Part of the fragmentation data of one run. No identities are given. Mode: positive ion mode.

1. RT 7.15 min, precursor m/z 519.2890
112.113 28
121.069 35
128.065 41
149.023 81
189.056 40
207.065 91
207.076 78
238.151 30
247.093 26
265.113 25
279.126 61
279.140 60
305.062 26
305.108 25
305.224 31
323.153 100
345.133 32
363.105 31
363.121 31
375.292 26
379.132 31
385.798 31
389.248 27
403.231 27
427.740 45
447.297 25
461.272 31
502.319 32

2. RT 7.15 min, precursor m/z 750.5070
89.059 29
101.062 39
103.072 16
103.080 24
112.095 16
133.087 75
145.088 24
147.103 100
161.117 24
177.109 12
191.123 28
191.136 33
205.142 61
235.153 16
249.169 12
263.185 14
265.114 12
284.112 11
295.212 11
307.208 15
351.231 13
351.244 13
395.263 13
453.304 11
458.927 12
733.476 11
733.495 30
734.496 19

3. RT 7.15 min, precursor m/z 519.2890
112.113 12
126.131 29
135.075 13
149.020 27
149.028 31
189.058 25
197.050 18
207.074 67
225.086 14
229.110 14
229.126 13
238.141 18
247.096 13
252.143 14
265.108 30
279.129 33
279.143 29
287.151 13
305.099 20
323.153 100
324.153 14
345.130 17
345.191 25
389.246 14
397.140 28
403.230 20
461.149 23
505.741 13

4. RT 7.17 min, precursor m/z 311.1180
73.054 3
93.077 8
106.071 5
107.045 3
107.052 3
119.083 4
135.078 4
135.085 4
137.090 3
137.104 5
141.070 3
146.100 3
147.093 39
147.102 7
148.094 5
149.024 4
150.113 3
164.056 3
187.150 3
196.117 4
201.096 3
201.140 3
214.069 3
216.148 3
229.094 3
229.172 100
241.167 3
294.193 3

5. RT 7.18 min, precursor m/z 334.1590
86.100 9
91.053 7
95.051 8
103.048 15
103.060 16
107.085 11
112.073 8
119.050 9
120.082 100
121.082 8
123.054 9
130.064 7
132.080 14
136.087 11
147.041 8
147.086 9
177.109 7
182.084 8
190.134 9
203.085 8
207.143 11
223.085 7
235.155 8
235.191 13
253.174 15
277.143 21
300.245 9
316.268 9

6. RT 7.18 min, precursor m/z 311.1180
93.072 13
100.114 18
105.070 10
112.115 14
114.088 8
117.062 11
121.101 8
123.083 8
123.120 8
128.064 18
135.079 12
147.092 39
147.106 8
153.064 7
161.099 8
164.077 7
173.077 10
209.116 14
212.205 9
214.092 11
215.112 12
225.070 8
229.100 12
229.170 100
229.187 32
230.107 8
254.117 8
268.181 7

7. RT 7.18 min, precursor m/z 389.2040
83.085 26
100.111 28
105.036 28
112.112 35
121.105 29
122.102 31
149.095 37
165.117 27
167.090 39
190.095 40
208.113 27
232.206 30
249.083 46
251.134 29
255.155 39
259.140 35
270.144 29
289.224 46
303.096 27
307.208 40
307.240 100
329.299 77
334.128 77
348.194 28
348.226 28
349.176 37
353.178 34
372.283 29

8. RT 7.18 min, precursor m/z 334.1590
103.055 23
107.085 17
118.067 18
120.081 100
123.051 10
123.084 12
130.064 13
132.080 29
135.117 24
136.078 33
138.129 15
159.114 12
161.136 10
165.058 29
166.108 10
171.093 13
177.102 13
182.158 14
186.073 13
252.143 14
253.138 12
253.181 24
253.194 10
277.146 23
277.161 11
288.198 10
288.210 11
293.186 10

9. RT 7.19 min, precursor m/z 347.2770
81.046 3
163.123 5
165.139 100
166.143 6
183.151 9
247.218 79
248.219 5
248.231 3
265.228 86
266.233 10

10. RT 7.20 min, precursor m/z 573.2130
102.068 48
112.111 50
149.020 55
170.117 66
207.072 99
265.108 71
291.221 45
310.203 46
387.136 45
400.956 46
401.358 50
434.270 50
450.242 45
457.317 45
482.243 66
515.232 100
519.247 47
544.329 55

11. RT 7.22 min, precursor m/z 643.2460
281.101 47
299.110 24
333.170 21
367.138 100
385.148 75
453.175 85
471.186 45
539.212 71
557.221 43

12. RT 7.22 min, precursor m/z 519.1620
112.115 11
135.088 7
149.023 11
197.045 8
207.065 16
265.111 12
287.146 16
305.090 11
305.103 8
323.152 70
324.152 8
324.165 8
345.135 11
391.264 9
403.098 10
403.233 13
447.297 100
448.298 18
461.148 17
502.245 8
502.320 13

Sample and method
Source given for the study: cover crops
Preparation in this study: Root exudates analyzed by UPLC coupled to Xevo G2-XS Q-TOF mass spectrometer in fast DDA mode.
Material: root exudate
Dataset: CoverCrop RootExudates LCMS/MS DDA
